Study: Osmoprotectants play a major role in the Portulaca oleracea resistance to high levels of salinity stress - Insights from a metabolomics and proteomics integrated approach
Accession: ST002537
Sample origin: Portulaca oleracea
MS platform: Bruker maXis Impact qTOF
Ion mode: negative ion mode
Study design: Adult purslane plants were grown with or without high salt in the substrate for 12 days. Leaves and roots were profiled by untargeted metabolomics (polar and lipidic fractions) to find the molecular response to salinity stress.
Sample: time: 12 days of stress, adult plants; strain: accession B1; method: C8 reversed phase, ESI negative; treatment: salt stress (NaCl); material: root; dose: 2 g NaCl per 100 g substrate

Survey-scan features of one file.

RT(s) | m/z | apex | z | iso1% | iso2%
5 | 1034.0 | 1.3e6 | 1 | 17 | 2
5 | 1334.0 | 1.1e6 | 1 | 26 | 3
5 | 1305.9 | 1.9e4 | - | - | -
5 | 604.0 | 1.1e4 | - | - | -
5 | 1555.9 | 8.5e3 | - | - | -
6 | 302.0 | 2.4e5 | 1 | 4 | -
6 | 1635.0 | 8.4e4 | 1 | 10 | -
6 | 1056.0 | 4.1e3 | - | - | -
6 | 408.0 | 2.0e3 | - | - | -
6 | 520.9 | 1.3e4 | - | - | -
6 | 384.9 | 1.0e4 | - | - | -
6 | 656.9 | 4.8e3 | - | - | -
7 | 616.0 | 1.3e6 | 1 | 12 | -
7 | 1567.0 | 4.3e4 | 1 | 9 | -
7 | 666.0 | 4.2e4 | 1 | 6 | -
7 | 556.0 | 3.5e4 | - | - | -
7 | 1268.0 | 7.6e3 | - | - | -
7 | 792.9 | 2.3e3 | - | - | -
7 | 316.0 | 1.1e5 | 1 | 5 | -
7 | 734.0 | 3.6e4 | 1 | 8 | -
7 | 968.0 | 6.9e3 | - | - | -
7 | 586.0 | 3.6e3 | - | - | -
7 | 1266.8 | 2.0e3 | - | - | -
19 | 310.9 | 7.4e2 | - | - | -
26 | 310.9 | 7.4e2 | - | - | -
57 | 377.1 | 2.0e3 | - | - | -
57 | 315.1 | 1.3e3 | - | - | -
57 | 341.1 | 3.8e3 | - | - | -
57 | 316.9 | 1.7e3 | - | - | -
58 | 387.1 | 1.4e3 | - | - | -
59 | 313.1 | 3.7e3 | - | - | -
68 | 311.1 | 1.8e3 | - | - | -
70 | 325.2 | 1.8e3 | - | - | -
103 | 966.0 | 9.6e2 | - | - | -
131 | 966.0 | 1.0e3 | - | - | -
142 | 833.5 | 1.1e3 | - | - | -
149 | 695.5 | 1.1e3 | - | - | -
160 | 687.4 | 1.1e3 | - | - | -
162 | 619.4 | 3.1e3 | 1 | 43 | -
163 | 607.4 | 2.0e3 | 1 | 43 | -
166 | 671.5 | 2.6e3 | - | - | -
173 | 689.4 | 2.0e3 | - | - | -
175 | 621.4 | 4.5e3 | 1 | 40 | -
182 | 383.4 | 1.0e3 | - | - | -
196 | 459.3 | 1.0e3 | - | - | -
251 | 601.4 | 2.1e3 | - | - | -
252 | 487.4 | 1.1e4 | 1 | 34 | -
303 | 806.6 | 1.9e3 | - | - | -
306 | 888.7 | 1.8e3 | - | - | -
316 | 501.4 | 1.4e3 | - | - | -
318 | 515.4 | 5.7e3 | 1 | 35 | -
318 | 629.4 | 1.3e3 | - | - | -
318 | 471.4 | 2.5e4 | 1 | 26 | 5
401 | 543.4 | 8.8e3 | 1 | 32 | -
401 | 657.4 | 2.2e3 | - | - | -
402 | 500.4 | 1.7e3 | - | - | -
403 | 499.4 | 4.4e3 | - | - | -
465 | 384.9 | 9.0e2 | - | - | -
495 | 572.5 | 3.7e3 | 1 | 24 | -
497 | 571.5 | 1.2e4 | - | - | -
497 | 685.5 | 2.9e3 | 1 | 41 | -
503 | 527.4 | 1.6e3 | - | - | -
561 | 384.9 | 8.4e2 | - | - | -
582 | 384.9 | 9.1e2 | - | - | -
603 | 600.5 | 3.0e3 | - | - | -
604 | 713.5 | 2.3e3 | 1 | 51 | -
606 | 599.5 | 8.1e3 | - | - | -
620 | 384.9 | 8.2e2 | - | - | -
669 | 384.9 | 9.1e2 | - | - | -
786 | 384.9 | 8.4e2 | - | - | -
801 | 384.9 | 9.8e2 | - | - | -
844 | 384.9 | 8.5e2 | - | - | -
863 | 384.9 | 8.6e2 | - | - | -
887 | 384.9 | 8.9e2 | - | - | -
913 | 384.9 | 1.1e3 | - | - | -
927 | 384.9 | 9.8e2 | - | - | -
966 | 384.9 | 9.0e2 | - | - | -
976 | 384.9 | 9.4e2 | - | - | -
1003 | 384.9 | 9.7e2 | - | - | -
1010 | 384.9 | 9.8e2 | - | - | -
1038 | 384.9 | 8.5e2 | - | - | -
1072 | 384.9 | 9.8e2 | - | - | -
1097 | 384.9 | 1.1e3 | - | - | -
1120 | 322.9 | 8.4e2 | - | - | -
1170 | 310.9 | 8.3e2 | - | - | -
